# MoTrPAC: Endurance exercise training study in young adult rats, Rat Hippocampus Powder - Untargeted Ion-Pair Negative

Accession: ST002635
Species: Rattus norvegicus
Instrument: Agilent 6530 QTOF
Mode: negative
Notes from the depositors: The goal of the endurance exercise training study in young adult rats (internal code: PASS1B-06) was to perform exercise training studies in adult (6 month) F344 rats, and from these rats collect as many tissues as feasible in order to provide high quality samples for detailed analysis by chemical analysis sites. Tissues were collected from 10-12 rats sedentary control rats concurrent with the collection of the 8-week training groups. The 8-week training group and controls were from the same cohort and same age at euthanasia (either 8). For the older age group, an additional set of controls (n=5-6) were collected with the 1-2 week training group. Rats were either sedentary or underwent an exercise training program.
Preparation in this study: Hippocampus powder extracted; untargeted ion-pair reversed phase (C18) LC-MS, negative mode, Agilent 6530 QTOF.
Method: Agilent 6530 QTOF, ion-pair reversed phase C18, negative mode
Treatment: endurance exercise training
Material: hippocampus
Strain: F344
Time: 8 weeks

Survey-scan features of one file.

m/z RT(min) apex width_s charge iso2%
516.047 3.60 1.3e3 3 - -
337.061 3.60 1.3e3 13 - -
100.934 3.65 3.2e3 18 - -
315.081 3.65 2.2e3 22 - -
267.074 3.65 1.4e3 16 - -
617.099 3.65 1.2e3 7 - -
243.977 3.67 1.4e3 15 - -
181.976 3.69 1.5e3 18 - -
346.012 3.69 1.4e3 17 - -
415.131 3.69 1.2e3 13 - -
478.099 3.70 1.3e3 14 - -
165.960 3.72 1.2e3 12 - -
216.962 3.74 2.1e3 12 - -
293.099 3.74 1.2e3 8 - -
535.155 3.74 1.1e3 22 - -
227.961 3.75 3.7e3 17 - -
349.018 3.75 1.5e3 19 - -
678.064 3.75 1.4e3 16 - -
247.972 3.75 1.3e3 17 - -
213.966 3.75 9.3e2 11 - -
202.982 3.77 1.2e3 9 - -
185.972 3.77 1.1e3 14 - -
228.960 3.80 1.1e3 6 - -
133.924 3.82 2.2e3 12 - -
98.025 3.82 1.4e3 7 - -
246.973 3.84 3.8e3 17 - -
515.046 3.89 1.4e3 6 - -
706.062 3.89 1.1e3 5 1 -
700.042 3.89 1.1e3 8 - -
522.062 3.90 1.5e3 6 - -
718.019 3.90 9.6e2 7 - -
1051.947 3.94 1.3e3 22 - -
130.945 3.99 1.2e3 17 - -
199.852 4.00 1.6e3 4 - -
216.854 4.00 1.6e3 16 - -
1079.942 4.02 1.0e3 25 - -
102.976 4.04 1.4e3 13 - -
1037.931 4.05 2.8e3 25 1 -
134.895 4.07 1.2e3 15 - -
158.940 4.09 4.1e3 16 1 -
217.003 4.09 9.4e2 13 - -
529.925 4.12 1.1e3 14 - -
965.999 4.12 9.8e2 12 - -
474.967 4.12 9.8e2 13 - -
415.122 4.24 1.5e3 9 - -
698.213 4.25 1.6e3 7 - -
317.979 4.29 1.8e3 10 - -
125.965 4.30 3.9e3 10 - -
622.000 4.30 1.5e3 12 1 -
436.052 4.32 4.0e3 10 - -
303.015 4.32 1.1e3 16 - -
320.988 4.34 2.0e3 14 - -
318.986 4.34 1.5e3 11 - -
169.955 4.34 1.2e3 8 - -
639.974 4.34 1.0e3 11 - -
100.934 4.35 3.7e3 9 - -
133.924 4.35 1.8e3 8 - -
442.069 4.35 1.2e3 13 - -
472.999 4.37 1.2e3 9 - -
643.980 4.37 1.0e3 15 - -
498.173 4.45 1.9e3 11 - -
216.854 4.45 1.4e3 19 - -
365.136 4.45 1.4e3 14 - -
199.851 4.47 1.3e3 22 - -
520.155 4.49 9.6e2 9 - -
529.928 4.52 1.2e3 13 - -
159.940 4.62 1.3e3 24 - -
634.979 4.65 9.6e2 15 - -
504.040 4.67 1.1e3 10 - -
201.957 4.67 1.1e3 8 - -
246.074 4.67 1.0e3 6 - -
130.945 4.68 2.6e3 13 - -
427.119 4.68 1.1e3 7 - -
609.098 4.68 9.9e2 5 - -
445.090 4.68 9.7e2 6 - -
337.025 4.68 9.4e2 5 - -
351.132 4.70 1.3e3 5 - -
442.083 4.70 1.3e3 6 - -
117.929 4.70 1.0e3 12 - -
509.123 4.70 1.0e3 12 - -
118.925 4.73 1.6e3 30 - -
957.966 4.82 3.9e3 8 - -
966.000 4.82 3.9e3 4 - -
1155.977 4.82 3.6e3 5 - -
1023.979 4.82 1.9e3 8 - -
1062.017 4.82 1.9e3 7 - -
1035.933 4.82 1.5e3 6 - -
474.969 4.85 1.2e3 20 - -
627.017 4.88 1.1e3 19 - -
516.955 4.88 9.4e2 31 - -
549.126 4.90 1.0e3 17 - -
660.054 4.92 1.4e3 17 1 -
645.089 4.93 2.3e3 14 1 -
529.925 4.93 1.3e3 51 1 -
634.153 4.93 9.4e2 14 - -
569.103 4.95 4.3e3 14 1 -
1075.130 4.95 1.2e3 8 1 -
997.188 4.97 2.7e3 10 1 -
603.040 4.97 2.0e3 12 - -
141.017 4.97 1.3e3 14 - -
601.040 4.97 1.3e3 15 - -
585.071 4.98 1.0e3 14 - -
217.004 5.00 1.3e3 24 - -
619.048 5.00 9.4e2 15 - -
611.928 5.02 1.0e3 6 - -
580.984 5.02 9.4e2 6 - -
511.947 5.03 9.3e2 4 - -
1033.987 5.08 1.0e3 63 - -
605.911 5.12 1.1e3 15 - -
216.854 5.17 1.2e3 24 - -
425.081 5.18 1.4e3 8 - -
134.895 5.18 1.3e3 18 - -
742.147 5.20 9.8e2 6 - -
557.986 5.27 1.6e3 12 - -
543.021 5.27 1.5e3 15 - -
549.036 5.27 1.0e3 13 - -
544.979 5.28 3.9e3 12 1 -
913.096 5.28 2.2e3 8 - -
234.976 5.28 1.2e3 20 - -
615.933 5.28 9.9e2 10 - -
891.112 5.30 4.5e3 9 1 14
467.034 5.30 2.2e3 10 - -
558.992 5.30 1.7e3 11 - -
199.851 5.30 1.2e3 14 - -
966.001 5.30 1.1e3 32 - -
560.993 5.32 1.3e3 13 - -
625.024 5.32 1.0e3 9 - -
365.919 5.32 1.0e3 32 - -
579.969 5.33 1.1e3 11 - -
779.116 5.35 1.5e3 5 - -
801.104 5.35 1.1e3 6 - -
102.976 5.37 3.4e3 9 - -
333.059 5.38 3.0e3 4 - -
210.045 5.38 1.5e3 10 - -
447.921 5.38 1.1e3 16 - -
527.922 5.38 9.6e2 15 - -
201.957 5.47 1.3e3 7 - -
241.014 5.47 1.0e3 8 - -
135.031 5.50 1.5e3 11 - -
595.936 5.53 2.7e3 6 - -
417.947 5.53 2.2e3 13 - -
449.974 5.53 2.2e3 4 - -
598.941 5.53 1.3e3 7 - -
521.958 5.53 1.0e3 11 - -
517.975 5.55 2.0e3 6 - -
569.065 5.55 1.6e3 5 1 -
599.992 5.55 1.6e3 6 - -
695.964 5.55 1.1e3 6 - -
384.972 5.55 9.7e2 5 - -
465.064 5.57 2.6e3 6 - -
499.966 5.57 2.4e3 4 - -
469.035 5.57 1.6e3 6 - -
696.971 5.58 1.5e3 6 1 -
659.019 5.58 9.9e2 5 - -
449.070 5.60 2.1e3 5 - -
597.948 5.60 1.1e3 10 - -
89.025 5.60 1.1e3 10 - -
792.943 5.60 9.5e2 8 - -
628.884 5.62 2.1e3 7 - -
447.015 5.62 1.1e3 6 - -
189.004 5.63 2.6e3 8 - -
347.025 5.63 1.9e3 8 - -
59.014 5.63 1.8e3 13 - -
794.957 5.63 1.1e3 6 - -
575.971 5.65 1.2e3 9 - -
596.944 5.67 4.1e3 14 - -
630.899 5.67 2.6e3 12 1 -
403.969 5.67 1.7e3 11 - -
828.916 5.67 1.6e3 11 - -
365.036 5.67 1.3e3 9 - -
563.020 5.67 1.2e3 10 - -
117.020 5.67 1.2e3 9 - -
601.982 5.67 1.1e3 8 - -
632.913 5.68 4.0e3 8 1 -
808.946 5.68 3.8e3 5 1 17
87.010 5.68 3.7e3 5 - -
830.926 5.68 3.1e3 8 1 19
723.976 5.68 2.5e3 8 - -
422.928 5.68 2.2e3 17 - -
565.036 5.68 2.0e3 7 - -
796.972 5.68 1.6e3 8 - -
399.938 5.68 1.5e3 13 - -
1028.943 5.68 1.3e3 8 - -
351.058 5.70 3.2e3 8 1 -
115.004 5.70 3.1e3 7 - -
142.999 5.70 2.4e3 17 - -
373.038 5.70 2.2e3 7 - -
401.954 5.70 1.7e3 10 - -
112.989 5.70 1.7e3 10 - -
895.990 5.70 1.4e3 7 1 62
1129.961 5.70 1.3e3 5 1 -
798.986 5.70 9.6e2 9 1 -
763.048 5.70 9.5e2 6 - -
266.090 5.72 4.3e3 7 - -
129.020 5.72 2.4e3 20 - -
645.121 5.72 1.8e3 8 - -
99.010 5.72 1.3e3 10 - -
511.029 5.73 3.8e3 10 1 -
647.138 5.73 2.6e3 8 1 -
738.203 5.73 2.4e3 5 - -
721.965 5.73 1.3e3 9 - -
1109.307 5.73 1.0e3 7 1 -
380.031 5.75 4.4e3 9 1 -
516.007 5.77 1.7e3 5 - -
690.024 5.77 1.3e3 8 1 -
462.033 5.77 1.0e3 9 - -
471.107 5.78 1.0e3 7 - -
196.028 5.82 2.3e3 7 - -
209.030 5.87 4.5e3 7 - -
505.132 5.87 1.9e3 5 1 -
522.107 5.88 2.3e3 4 - -
1135.335 5.88 1.8e3 7 1 -
540.117 5.88 1.7e3 4 - -
535.027 5.88 1.5e3 3 - -
57.035 5.88 1.4e3 5 - -
504.096 5.88 1.0e3 4 - -
1023.979 5.90 3.3e3 10 - -
948.293 5.90 2.7e3 3 - -
966.000 5.90 1.3e3 9 - -
429.059 5.92 3.9e3 4 - -
147.030 5.92 3.1e3 8 - -
491.093 5.92 1.5e3 4 - -
298.024 5.93 3.8e3 3 - -
800.004 5.93 3.1e3 3 - -
624.013 5.93 2.8e3 3 - -
504.053 5.93 2.4e3 5 - -
560.955 5.93 1.0e3 4 - -
820.964 5.95 3.3e3 4 - -
343.020 5.95 1.7e3 5 - -
602.029 5.95 1.5e3 5 - -
790.654 5.95 1.4e3 5 - -
635.771 5.95 1.0e3 8 - -
484.091 5.95 9.5e2 7 - -
684.830 5.97 4.3e3 4 - -
888.629 5.97 3.0e3 5 - -
512.835 5.97 2.7e3 5 - -
737.741 5.97 2.5e3 4 - -
443.813 5.97 2.3e3 4 - -
414.859 5.97 2.3e3 5 - -
294.927 5.97 1.6e3 5 - -
708.788 5.97 1.1e3 4 - -
782.808 5.97 1.0e3 4 - -
716.138 5.98 3.8e3 4 - -
196.952 5.98 1.6e3 5 - -
608.834 5.98 1.3e3 6 - -
446.820 5.98 1.1e3 6 - -
392.904 5.98 9.9e2 5 - -
618.161 6.00 4.0e3 5 - -
314.905 6.00 3.9e3 8 - -
510.857 6.00 2.5e3 5 - -
836.095 6.00 2.2e3 5 - -
642.125 6.00 1.2e3 3 - -
722.775 6.00 1.1e3 4 - -
216.928 6.00 1.1e3 12 - -
388.066 6.02 1.7e3 9 - -
897.977 6.02 1.4e3 8 - -
762.731 6.02 1.1e3 6 - -
630.817 6.03 4.5e3 6 - -
842.737 6.03 3.8e3 7 - -
428.849 6.03 2.2e3 9 - -
728.796 6.03 1.8e3 8 - -
956.678 6.03 1.0e3 7 - -
611.144 6.05 2.6e3 12 - -
434.865 6.05 2.6e3 7 - -
652.800 6.07 1.9e3 9 - -
962.693 6.07 1.5e3 7 - -
848.753 6.07 1.3e3 7 - -
1017.956 6.07 1.0e3 7 - -
646.783 6.08 2.4e3 8 - -
864.718 6.08 2.1e3 9 - -
750.775 6.08 2.0e3 8 - -
155.866 6.08 1.1e3 9 - -
554.823 6.08 1.0e3 6 - -
136.892 6.10 3.8e3 17 - -
153.868 6.10 1.4e3 6 - -
553.138 6.10 1.3e3 5 - -
958.971 6.10 1.1e3 28 - -
766.744 6.10 1.1e3 7 - -
124.992 6.13 1.7e3 6 - -
135.895 6.13 1.6e3 16 - -
574.934 6.16 2.1e3 6 - -
456.012 6.16 9.9e2 11 - -
814.852 6.18 1.2e3 6 - -
808.834 6.18 1.1e3 7 - -
476.958 6.20 2.3e3 7 - -
736.987 6.21 3.1e3 13 1 -
758.970 6.21 3.0e3 9 1 -
856.947 6.21 2.6e3 6 1 -
694.893 6.21 2.2e3 6 - -
850.930 6.21 2.0e3 5 - -
596.915 6.21 1.8e3 7 - -
1012.982 6.21 1.8e3 14 - -
872.912 6.21 1.3e3 16 - -
485.099 6.21 1.3e3 4 - -
688.875 6.21 1.3e3 6 - -
710.861 6.21 1.0e3 5 - -
356.999 6.23 2.0e3 9 - -
878.927 6.23 1.7e3 7 - -
1132.939 6.23 1.7e3 8 - -
970.886 6.23 1.4e3 7 - -
976.905 6.23 1.3e3 8 - -
1154.919 6.23 9.9e2 4 - -
1018.998 6.25 2.5e3 13 1 16
1138.954 6.25 1.7e3 5 1 -
780.949 6.25 1.2e3 6 - -
1083.075 6.26 3.5e3 6 1 15
899.040 6.26 3.3e3 7 1 -
1181.052 6.26 2.4e3 7 1 -
1175.034 6.26 1.7e3 7 1 -
1034.965 6.26 1.5e3 13 1 -
1040.983 6.26 1.3e3 8 1 -
654.977 6.26 1.3e3 9 - -
823.044 6.28 3.1e3 5 - -
660.994 6.28 1.9e3 8 - -
1197.014 6.28 1.5e3 6 - -
915.005 6.28 1.5e3 9 - -
817.031 6.28 1.3e3 5 - -
936.989 6.28 1.1e3 7 - -
774.936 6.28 1.1e3 13 - -
1077.057 6.28 1.1e3 7 - -
525.071 6.28 1.0e3 7 - -
943.003 6.28 9.5e2 8 - -
641.013 6.28 9.3e2 14 - -
752.953 6.35 1.2e3 14 - -
378.980 6.36 1.1e3 14 - -
243.969 6.40 2.4e3 7 - -
307.034 6.46 9.6e2 10 - -
406.317 6.50 1.9e3 6 - -
425.066 6.50 1.9e3 5 - -
346.989 6.50 1.2e3 7 - -
531.063 6.50 1.1e3 11 - -
419.049 6.51 1.9e3 7 - -
489.043 6.55 3.4e3 8 1 -
89.025 6.56 3.3e3 14 - -
499.014 6.56 1.3e3 6 - -
448.975 6.56 1.1e3 7 - -
878.932 6.56 1.0e3 6 - -
541.036 6.58 4.5e3 8 - -
579.073 6.58 4.1e3 6 1 -
831.075 6.58 1.8e3 9 - -
639.010 6.58 1.7e3 8 - -
289.034 6.58 1.6e3 8 - -
669.018 6.58 1.4e3 9 - -
511.024 6.58 1.4e3 9 - -
418.968 6.58 1.1e3 7 - -
609.084 6.58 1.1e3 7 - -
801.063 6.60 3.0e3 9 1 -
525.073 6.60 2.6e3 8 - -
483.052 6.60 2.1e3 8 - -
358.948 6.60 2.1e3 7 - -
543.099 6.60 1.9e3 3 - -
660.993 6.60 1.9e3 7 - -
371.036 6.60 1.6e3 12 - -
943.001 6.60 1.5e3 6 - -
1037.934 6.60 1.4e3 17 - -
861.082 6.60 1.3e3 8 - -
771.053 6.60 1.2e3 6 - -
951.032 6.60 1.1e3 8 - -
563.017 6.60 1.0e3 8 - -
691.004 6.60 1.0e3 6 - -
807.084 6.60 9.8e2 6 - -
96.970 6.61 1.8e3 10 - -
571.047 6.61 1.6e3 6 - -
116.929 6.61 1.6e3 7 - -
758.970 6.61 1.6e3 7 - -
921.022 6.61 1.5e3 7 - -
547.056 6.61 1.4e3 7 - -
135.031 6.61 1.2e3 5 - -
1040.984 6.61 1.0e3 6 - -
265.043 6.61 1.0e3 9 - -
958.975 6.61 9.8e2 7 - -
853.054 6.61 9.6e2 9 - -
601.056 6.63 1.7e3 9 - -
823.044 6.63 1.6e3 8 - -
146.046 6.63 1.3e3 4 - -
191.020 6.63 1.1e3 6 - -
721.013 6.63 9.9e2 7 - -
201.038 6.63 9.6e2 12 - -
319.043 6.63 9.5e2 9 - -
203.083 6.65 2.0e3 4 - -
485.094 6.65 1.3e3 5 - -
542.035 6.65 1.1e3 9 - -
346.296 6.65 9.7e2 19 - -
428.058 6.65 9.6e2 8 - -
735.029 6.66 1.1e3 7 - -
713.048 6.68 2.3e3 7 - -
744.987 6.68 2.2e3 7 - -
432.040 6.68 2.1e3 7 - -
754.953 6.68 1.6e3 8 - -
477.014 6.68 1.6e3 11 - -
491.056 6.68 1.5e3 5 - -
766.971 6.68 1.2e3 8 - -
1101.039 6.68 1.1e3 6 - -
401.023 6.68 9.5e2 7 - -
1116.997 6.68 9.3e2 8 - -
550.995 6.70 2.4e3 6 - -
938.987 6.70 2.0e3 10 - -
484.960 6.70 1.8e3 10 - -
907.043 6.70 1.7e3 6 - -
641.000 6.70 1.6e3 9 - -
